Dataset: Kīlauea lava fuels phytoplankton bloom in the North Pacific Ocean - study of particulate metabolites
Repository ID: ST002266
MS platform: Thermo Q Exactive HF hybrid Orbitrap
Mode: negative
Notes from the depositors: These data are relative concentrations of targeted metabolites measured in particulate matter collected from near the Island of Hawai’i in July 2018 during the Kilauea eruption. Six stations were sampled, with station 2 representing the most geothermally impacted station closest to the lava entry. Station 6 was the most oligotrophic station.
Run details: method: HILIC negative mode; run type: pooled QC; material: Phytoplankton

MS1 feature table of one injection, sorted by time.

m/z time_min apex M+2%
307.762 3.13 9.1e4 -
286.912 3.13 7.0e4 -
301.768 3.14 3.5e5 -
305.764 3.14 3.3e5 -
519.769 3.14 1.8e5 -
649.809 3.14 1.3e5 -
381.735 3.14 1.1e5 -
250.145 3.14 7.8e4 -
294.766 3.14 6.4e4 -
430.835 3.16 3.5e5 -
515.772 3.16 3.0e5 -
182.012 3.16 2.9e5 -
383.733 3.16 2.4e5 -
196.866 3.16 1.7e5 -
130.930 3.16 1.5e5 -
134.864 3.16 1.3e5 -
171.831 3.16 7.4e4 -
435.805 3.17 3.1e5 -
132.867 3.17 2.4e5 -
107.035 3.17 1.9e5 -
169.833 3.17 1.5e5 -
227.729 3.17 1.4e5 -
127.003 3.17 7.3e4 -
152.035 3.17 5.2e4 -
60.957 3.19 2.0e5 -
186.037 3.19 9.4e4 -
121.982 3.21 8.5e4 -
61.004 3.22 9.2e4 -
60.978 3.22 8.9e4 -
206.046 3.25 9.9e4 -
112.998 3.27 5.6e4 -
137.027 3.32 9.1e4 -
281.249 3.32 7.9e4 -
126.952 3.33 1.7e5 -
60.967 3.33 8.1e4 -
201.124 3.35 8.1e4 -
126.904 3.38 2.9e5 -
196.904 3.38 7.4e4 -
325.185 3.39 6.2e4 -
61.017 3.41 1.2e5 -
134.894 3.41 7.6e4 -
60.947 3.43 1.9e5 -
133.991 3.44 1.9e5 -
60.869 3.46 3.2e5 -
249.098 3.46 1.7e5 -
61.036 3.46 1.3e5 -
148.112 3.49 7.8e4 -
212.938 3.49 6.3e4 -
280.265 3.50 1.1e5 -
61.009 3.52 1.2e5 -
117.091 3.52 7.4e4 -
129.091 3.54 7.1e4 -
171.066 3.54 5.3e4 -
61.027 3.57 1.9e5 -
211.282 3.57 8.1e4 -
214.080 3.58 3.0e5 -
61.005 3.58 1.2e5 -
437.803 3.58 6.1e4 -
61.001 3.60 3.3e5 -
61.017 3.61 1.1e5 -
311.169 3.61 1.1e5 -
134.046 3.61 8.4e4 -
92.049 3.64 1.8e5 -
136.990 3.64 1.1e5 -
141.074 3.64 1.1e5 -
129.055 3.64 7.2e4 -
169.069 3.66 2.8e5 -
60.967 3.66 1.1e5 -
60.957 3.68 1.7e5 -
325.185 3.68 9.6e4 -
137.035 3.69 2.5e5 -
93.045 3.69 2.1e5 -
212.938 3.69 9.8e4 -
98.024 3.69 9.1e4 -
61.009 3.71 1.3e5 -
187.108 3.71 1.1e5 -
72.992 3.71 7.9e4 -
232.925 3.72 2.8e5 -
61.027 3.72 1.9e5 -
128.941 3.72 8.1e4 -
272.884 3.74 1.6e5 -
84.008 3.75 1.2e5 -
221.082 3.77 2.6e5 -
256.086 3.77 1.0e5 -
148.112 3.77 8.0e4 -
171.066 3.77 6.8e4 -
150.921 3.77 6.4e4 -
214.080 3.78 2.7e5 -
411.090 3.78 1.7e5 -
148.924 3.78 9.8e4 -
157.050 3.78 5.2e4 -
111.019 3.80 2.2e5 -
60.957 3.80 1.9e5 -
60.967 3.80 8.2e4 -
61.005 3.80 7.4e4 -
238.109 3.80 6.5e4 -
107.035 3.82 1.5e5 -
250.145 3.82 8.2e4 -
186.113 3.83 1.7e5 -
286.912 3.83 1.3e5 -
